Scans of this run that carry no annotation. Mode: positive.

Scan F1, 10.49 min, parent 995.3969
|Mass|intensity (%)|
|:---|:---|
|100.114|8|
|101.115|1|
|609.862|2|
|613.903|3|
|922.297|5|
|995.400|100|

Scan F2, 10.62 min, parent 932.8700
|Mass|intensity (%)|
|:---|:---|
|628.524|4|
|628.917|5|
|647.501|100|
|647.537|7|
|649.507|13|
|675.538|9|
|915.761|9|

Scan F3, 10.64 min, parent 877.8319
|Mass|intensity (%)|
|:---|:---|
|239.235|3|
|245.221|2|
|263.238|2|
|575.503|47|
|576.507|75|
|577.514|36|
|578.521|71|
|579.534|42|
|580.537|80|
|603.530|45|
|604.538|100|
|606.552|6|
|606.580|2|
|860.777|8|

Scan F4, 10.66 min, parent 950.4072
|Mass|intensity (%)|
|:---|:---|
|612.891|3|
|613.891|29|
|614.893|3|
|644.944|5|
|645.948|59|
|646.954|5|
|950.408|100|

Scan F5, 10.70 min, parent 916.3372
|Mass|intensity (%)|
|:---|:---|
|610.870|4|
|611.879|42|
|612.885|42|
|613.892|15|
|614.891|2|
|916.339|100|

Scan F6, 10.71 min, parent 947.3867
|Mass|intensity (%)|
|:---|:---|
|611.881|2|
|612.895|5|
|613.891|1|
|642.911|4|
|642.924|9|
|642.954|2|
|643.945|10|
|644.920|3|
|644.944|10|
|645.919|1|
|928.886|1|
|947.383|100|

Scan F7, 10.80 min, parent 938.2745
|Mass|intensity (%)|
|:---|:---|
|88.081|3|
|88.113|68|
|89.117|6|
|654.541|9|
|938.273|100|

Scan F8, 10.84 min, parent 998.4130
|Mass|intensity (%)|
|:---|:---|
|100.111|3|
|315.224|6|
|641.497|26|
|641.522|7|
|642.516|18|
|998.409|100|

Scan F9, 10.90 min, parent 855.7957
|Mass|intensity (%)|
|:---|:---|
|367.340|1|
|369.236|1|
|579.536|12|
|580.525|1|
|585.543|11|
|735.534|1|
|735.562|2|
|795.617|1|
|855.798|100|

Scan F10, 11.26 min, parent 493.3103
|Mass|intensity (%)|
|:---|:---|
|102.129|36|
|103.131|10|
|476.301|6|
|493.313|100|

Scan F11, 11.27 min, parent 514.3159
|Mass|intensity (%)|
|:---|:---|
|88.113|17|
|100.116|14|
|514.309|100|

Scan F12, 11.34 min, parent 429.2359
|Mass|intensity (%)|
|:---|:---|
|102.129|3|
|429.239|100|

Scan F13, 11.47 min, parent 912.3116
|Mass|intensity (%)|
|:---|:---|
|606.846|2|
|607.855|16|
|608.859|20|
|609.865|16|
|610.872|15|
|611.877|12|
|612.883|8|
|613.893|3|
|912.314|100|

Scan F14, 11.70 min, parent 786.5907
|Mass|intensity (%)|
|:---|:---|
|184.072|11|
|207.999|4|
|579.526|3|
|601.501|1|
|619.519|1|
|699.490|2|
|786.598|100|

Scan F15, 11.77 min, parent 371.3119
|Mass|intensity (%)|
|:---|:---|
|71.088|19|
|73.048|38|
|84.089|27|
|88.110|7|
|89.120|28|
|186.986|10|
|244.989|46|
|259.188|36|
|265.020|24|
|266.993|48|
|284.181|100|
|284.194|38|
|355.074|28|

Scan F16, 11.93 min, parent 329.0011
|Mass|intensity (%)|
|:---|:---|
|98.985|35|
|174.992|31|
|176.987|5|
|251.004|8|
|252.995|39|
|329.004|100|

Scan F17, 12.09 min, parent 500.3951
|Mass|intensity (%)|
|:---|:---|
|88.116|18|
|102.127|100|
|374.974|82|

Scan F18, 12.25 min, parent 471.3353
|Mass|intensity (%)|
|:---|:---|
|89.116|25|
|102.124|22|
|263.004|26|
|263.032|26|
|264.961|35|
|306.927|38|
|345.011|20|
|345.025|100|
|351.137|30|
|366.977|21|
|410.998|22|
|411.102|11|
|413.258|44|
|427.032|22|

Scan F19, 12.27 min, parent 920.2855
|Mass|intensity (%)|
|:---|:---|
|613.893|9|
|614.895|22|
|615.895|18|
|616.900|1|
|631.843|1|
|633.876|1|
|917.330|1|
|920.290|100|

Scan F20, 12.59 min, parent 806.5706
|Mass|intensity (%)|
|:---|:---|
|184.073|11|
|414.271|1|
|415.270|2|
|451.224|2|
|695.318|1|
|721.426|1|
|721.470|23|
|743.453|26|
|747.497|1|
|804.012|1|
|806.568|100|

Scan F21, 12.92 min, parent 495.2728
|Mass|intensity (%)|
|:---|:---|
|102.127|8|
|413.267|100|
|434.964|4|
|495.269|31|

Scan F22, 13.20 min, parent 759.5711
|Mass|intensity (%)|
|:---|:---|
|184.073|18|
|619.540|1|
|759.571|100|

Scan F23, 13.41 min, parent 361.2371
|Mass|intensity (%)|
|:---|:---|
|128.953|3|
|180.979|4|
|240.987|20|
|278.956|2|
|361.236|100|

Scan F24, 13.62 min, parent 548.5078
|Mass|intensity (%)|
|:---|:---|
|88.113|15|
|107.050|15|
|133.069|9|
|149.057|17|
|313.241|12|
|317.106|9|
|419.350|44|
|465.236|12|
|468.390|18|
|475.410|97|
|488.253|21|
|531.273|14|
|531.480|28|
|548.500|100|

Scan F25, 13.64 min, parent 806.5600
|Mass|intensity (%)|
|:---|:---|
|184.073|16|
|413.263|3|
|414.262|1|
|415.265|4|
|415.277|1|
|416.265|3|
|451.211|2|
|709.314|1|
|721.476|32|
|743.458|38|
|747.498|1|
|806.568|100|

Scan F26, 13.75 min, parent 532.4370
|Mass|intensity (%)|
|:---|:---|
|89.062|5|
|121.065|4|
|133.087|9|
|143.018|12|
|165.090|6|
|177.110|7|
|233.190|11|
|277.216|23|
|321.241|5|
|329.214|21|
|403.233|33|
|515.359|100|
|515.410|63|
|532.439|17|

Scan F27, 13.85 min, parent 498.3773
|Mass|intensity (%)|
|:---|:---|
|88.113|9|
|344.946|11|
|372.968|100|
|413.268|84|

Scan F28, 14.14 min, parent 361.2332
|Mass|intensity (%)|
|:---|:---|
|163.073|5|
|240.988|28|
|257.004|3|
|278.958|13|
|300.884|4|
|300.944|15|
|301.038|3|
|361.235|100|

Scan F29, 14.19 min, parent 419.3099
|Mass|intensity (%)|
|:---|:---|
|88.114|17|
|127.147|10|
|149.024|24|
|275.159|26|
|314.968|8|
|314.984|4|
|340.940|51|
|358.911|4|
|358.949|38|
|358.972|17|
|419.316|100|

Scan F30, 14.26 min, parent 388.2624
|Mass|intensity (%)|
|:---|:---|
|88.114|8|
|327.912|4|
|327.965|12|
|328.075|12|
|371.230|34|
|371.318|47|
|388.263|100|

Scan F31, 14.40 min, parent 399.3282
|Mass|intensity (%)|
|:---|:---|
|88.115|4|
|199.071|4|
|256.964|52|
|279.047|3|
|295.006|5|
|299.163|7|
|312.196|4|
|317.198|3|
|321.026|6|
|338.967|100|
|338.998|9|
|339.026|9|
|339.152|5|
|382.173|5|

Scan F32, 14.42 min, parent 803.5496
|Mass|intensity (%)|
|:---|:---|
|413.265|100|
|743.456|16|
|803.538|66|

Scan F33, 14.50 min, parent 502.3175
|Mass|intensity (%)|
|:---|:---|
|88.113|18|
|255.992|3|
|441.912|1|
|441.968|1|
|502.318|100|

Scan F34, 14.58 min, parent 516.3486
|Mass|intensity (%)|
|:---|:---|
|88.114|2|
|102.126|2|
|471.339|6|
|516.354|100|

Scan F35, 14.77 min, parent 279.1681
|Mass|intensity (%)|
|:---|:---|
|54.989|4|
|88.112|5|
|98.976|94|
|149.022|31|
|158.014|4|
|158.996|88|
|159.033|100|
|159.208|3|
|177.007|3|
|201.046|24|
|205.089|5|
|219.020|9|
|219.055|47|
|219.090|34|

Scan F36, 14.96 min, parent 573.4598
|Mass|intensity (%)|
|:---|:---|
|59.064|37|
|88.112|5|
|413.263|7|
|415.280|17|
|469.077|4|
|513.161|26|
|556.341|12|
|573.468|100|

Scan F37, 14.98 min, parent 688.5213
|Mass|intensity (%)|
|:---|:---|
|89.060|1|
|131.071|1|
|133.083|1|
|177.109|3|
|177.115|1|
|483.376|1|
|503.294|14|
|559.380|1|
|653.445|1|
|671.466|4|
|688.520|100|

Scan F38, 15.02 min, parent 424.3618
|Mass|intensity (%)|
|:---|:---|
|88.113|8|
|239.147|42|
|259.976|27|
|262.982|7|
|303.965|4|
|337.215|16|
|339.144|8|
|339.162|8|
|364.004|12|
|364.018|10|
|407.334|17|
|424.358|100|

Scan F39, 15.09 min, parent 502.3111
|Mass|intensity (%)|
|:---|:---|
|88.113|14|
|502.315|100|

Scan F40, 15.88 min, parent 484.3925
|Mass|intensity (%)|
|:---|:---|
|100.110|2|
|102.129|15|
|259.982|11|
|484.395|100|

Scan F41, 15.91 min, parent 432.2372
|Mass|intensity (%)|
|:---|:---|
|88.113|5|
|102.131|16|
|119.086|29|
|286.980|12|
|371.923|3|
|371.948|10|
|387.997|14|
|415.208|100|

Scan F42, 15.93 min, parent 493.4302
|Mass|intensity (%)|
|:---|:---|
|60.083|3|
|102.128|100|
|103.132|26|
|263.053|3|
|363.164|3|
|364.179|7|
|381.191|6|
|384.028|2|
|411.249|5|
|420.233|3|
|476.289|3|
|476.317|4|
|491.744|2|

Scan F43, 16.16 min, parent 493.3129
|Mass|intensity (%)|
|:---|:---|
|102.128|45|
|103.132|12|
|476.303|2|
|493.314|100|

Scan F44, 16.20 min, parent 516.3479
|Mass|intensity (%)|
|:---|:---|
|102.127|2|
|359.202|1|
|516.350|100|

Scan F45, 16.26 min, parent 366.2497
|Mass|intensity (%)|
|:---|:---|
|88.113|44|
|100.113|3|
|195.102|3|
|201.046|11|
|203.053|4|
|279.093|100|
|331.960|4|

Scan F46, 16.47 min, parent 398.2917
|Mass|intensity (%)|
|:---|:---|
|88.113|24|
|102.132|25|
|105.031|4|
|269.032|9|
|316.196|7|
|338.963|16|
|338.977|21|
|353.980|7|
|398.287|100|

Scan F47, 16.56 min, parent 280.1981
|Mass|intensity (%)|
|:---|:---|
|98.976|100|
|99.980|31|
|149.027|29|
|150.026|19|
|158.997|49|
|159.033|63|
|159.999|42|
|160.037|64|
|202.048|27|
|219.055|24|
|220.057|62|
|220.095|37|
|238.154|18|
|280.198|58|

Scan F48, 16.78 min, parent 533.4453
|Mass|intensity (%)|
|:---|:---|
|143.017|6|
|143.117|9|
|177.114|5|
|278.221|17|
|322.246|5|
|329.213|14|
|330.206|18|
|404.232|15|
|516.359|84|
|516.385|9|
|516.423|100|

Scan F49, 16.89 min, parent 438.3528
|Mass|intensity (%)|
|:---|:---|
|88.112|19|
|100.113|18|
|102.129|6|
|295.953|13|
|317.903|13|
|377.934|7|
|421.339|8|
|438.355|100|

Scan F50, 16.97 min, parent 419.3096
|Mass|intensity (%)|
|:---|:---|
|88.116|17|
|127.148|11|
|149.022|15|
|232.980|7|
|257.005|4|
|280.911|16|
|298.946|38|
|314.972|44|
|340.949|70|
|358.952|100|
|419.315|85|

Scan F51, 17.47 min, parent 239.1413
|Mass|intensity (%)|
|:---|:---|
|80.949|10|
|102.128|8|
|155.046|2|
|163.073|8|
|180.975|7|
|239.139|100|

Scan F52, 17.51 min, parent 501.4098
|Mass|intensity (%)|
|:---|:---|
|88.112|9|
|102.128|5|
|413.260|6|
|501.403|100|

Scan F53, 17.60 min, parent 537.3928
|Mass|intensity (%)|
|:---|:---|
|281.058|8|
|282.051|10|
|537.391|100|

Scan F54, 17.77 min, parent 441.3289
|Mass|intensity (%)|
|:---|:---|
|59.065|4|
|298.948|17|
|298.957|9|
|362.932|13|
|380.956|50|
|441.328|100|

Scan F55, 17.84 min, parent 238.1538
|Mass|intensity (%)|
|:---|:---|
|84.082|30|
|88.113|100|
|89.121|7|
|137.033|6|
|154.062|5|
|193.105|14|
|196.138|11|
|238.155|70|

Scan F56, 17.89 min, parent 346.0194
|Mass|intensity (%)|
|:---|:---|
|98.985|13|
|98.996|5|
|174.994|14|
|176.992|3|
|212.984|6|
|253.003|4|
|302.021|44|
|328.015|5|
|329.002|73|
|346.023|100|

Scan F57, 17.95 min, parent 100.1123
|Mass|intensity (%)|
|:---|:---|
|55.058|100|
|83.088|56|
|100.114|96|

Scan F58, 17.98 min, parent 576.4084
|Mass|intensity (%)|
|:---|:---|
|121.068|5|
|133.087|5|
|321.245|2|
|559.372|46|
|559.389|12|
|576.406|100|

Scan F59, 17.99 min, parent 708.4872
|Mass|intensity (%)|
|:---|:---|
|88.108|2|
|88.118|2|
|177.117|1|
|277.213|2|
|691.465|11|
|691.492|6|
|708.491|100|

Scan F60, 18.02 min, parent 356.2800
|Mass|intensity (%)|
|:---|:---|
|165.093|15|
|227.128|99|
|311.177|30|
|356.277|100|

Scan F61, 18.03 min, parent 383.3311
|Mass|intensity (%)|
|:---|:---|
|112.925|21|
|130.933|35|
|156.904|10|
|172.978|25|
|174.925|17|
|200.978|19|
|202.964|18|
|218.949|29|
|240.988|10|
|262.906|13|
|271.151|27|
|278.969|11|
|322.995|78|
|383.333|100|

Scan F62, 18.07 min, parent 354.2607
|Mass|intensity (%)|
|:---|:---|
|59.065|53|
|88.113|73|
|161.011|66|
|207.102|74|
|210.134|100|
|232.925|26|
|319.225|62|

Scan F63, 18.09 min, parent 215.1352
|Mass|intensity (%)|
|:---|:---|
|112.925|12|
|154.934|55|
|154.977|100|
|156.950|15|
|173.128|5|
|196.943|33|

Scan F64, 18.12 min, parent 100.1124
|Mass|intensity (%)|
|:---|:---|
|53.043|4|
|55.058|100|
|83.088|81|
|100.115|91|

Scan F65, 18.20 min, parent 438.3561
|Mass|intensity (%)|
|:---|:---|
|100.111|9|
|256.953|21|
|256.963|4|
|257.968|17|
|316.986|14|
|378.199|5|
|438.358|100|

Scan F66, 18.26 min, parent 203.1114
|Mass|intensity (%)|
|:---|:---|
|83.000|52|
|101.009|58|
|143.018|12|
|143.035|16|
|143.055|100|
|161.060|13|
|186.118|14|
|203.111|63|

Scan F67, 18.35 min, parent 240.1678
|Mass|intensity (%)|
|:---|:---|
|127.089|11|
|180.981|19|
|195.111|3|
|195.126|14|
|198.121|13|
|223.119|100|

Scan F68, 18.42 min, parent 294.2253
|Mass|intensity (%)|
|:---|:---|
|72.940|14|
|88.109|5|
|100.113|11|
|130.979|18|
|192.005|7|
|203.100|68|
|221.116|24|
|234.061|32|
|277.187|9|
|294.226|100|

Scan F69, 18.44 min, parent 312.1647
|Mass|intensity (%)|
|:---|:---|
|84.082|13|
|121.072|5|
|183.103|100|
|221.117|7|
|239.146|28|
|267.146|22|
|295.142|8|
|295.211|31|

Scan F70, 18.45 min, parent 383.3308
|Mass|intensity (%)|
|:---|:---|
|112.922|11|
|130.931|25|
|156.929|9|
|172.980|30|
|180.978|12|
|218.948|22|
|219.017|9|
|256.960|10|
|257.003|10|
|321.980|11|
|322.961|14|
|322.990|100|
|339.012|21|
|383.329|86|

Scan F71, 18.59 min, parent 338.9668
|Mass|intensity (%)|
|:---|:---|
|88.114|4|
|98.976|4|
|98.986|1|
|158.999|21|
|180.978|4|
|219.023|6|
|219.057|10|
|219.098|2|
|236.947|4|
|256.963|40|
|279.082|14|
|279.110|3|
|338.970|100|

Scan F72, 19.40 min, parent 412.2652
|Mass|intensity (%)|
|:---|:---|
|100.114|100|

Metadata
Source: Rattus norvegicus
Material: isolated skeletal muscle mitochondria (gastrocnemius)
Method: positive mode
Treatment: rest (no exercise)
Strain: low capacity runner (LCR)
Study: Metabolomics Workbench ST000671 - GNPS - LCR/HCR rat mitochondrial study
